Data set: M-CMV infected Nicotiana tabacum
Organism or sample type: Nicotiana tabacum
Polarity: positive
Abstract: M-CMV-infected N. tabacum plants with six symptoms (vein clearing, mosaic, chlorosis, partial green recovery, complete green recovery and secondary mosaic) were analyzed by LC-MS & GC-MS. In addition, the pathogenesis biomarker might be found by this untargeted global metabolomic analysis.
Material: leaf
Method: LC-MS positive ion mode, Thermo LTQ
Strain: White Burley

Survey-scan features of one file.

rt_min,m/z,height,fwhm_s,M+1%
3.90,451.2,1.5e4,3,-
3.90,510.3,1.4e4,4,-
3.91,373.1,6.2e4,2,26
3.91,395.3,5.8e4,2,-
3.91,620.2,2.8e4,2,-
3.91,453.1,1.3e4,10,-
3.91,470.3,1.2e4,6,-
3.91,495.4,1.2e4,3,-
3.92,482.9,3.3e4,2,36
3.92,232.0,2.4e4,13,-
3.92,356.0,1.9e4,2,-
3.92,468.4,1.4e4,4,-
3.93,171.2,6.6e4,3,-
3.93,467.5,2.5e4,2,-
3.93,286.4,2.2e4,7,-
3.93,505.3,1.5e4,3,-
3.93,193.2,4.6e4,2,-
3.93,476.5,3.4e4,2,-
3.93,477.5,3.0e4,2,-
3.94,414.2,2.5e4,2,-
3.94,282.2,1.6e4,2,-
3.94,880.2,1.6e4,4,-
3.94,478.6,1.6e4,3,-
3.94,419.3,1.5e4,2,-
3.94,98.8,3.6e4,78,-
3.94,362.2,3.1e4,3,-
3.94,363.1,1.6e4,2,-
3.95,316.3,2.0e4,5,-
3.95,357.3,1.2e4,7,-
3.96,351.3,2.7e4,3,-
3.96,333.3,2.7e4,2,-
3.96,356.3,2.2e4,2,-
3.96,293.4,2.1e4,4,-
3.96,360.4,1.8e4,2,-
3.96,334.2,1.5e4,3,-
3.97,211.1,5.1e4,4,-
3.97,189.1,4.0e4,5,-
3.97,238.2,2.6e4,2,-
3.97,355.3,2.4e4,2,-
3.97,100.0,1.7e4,34,-
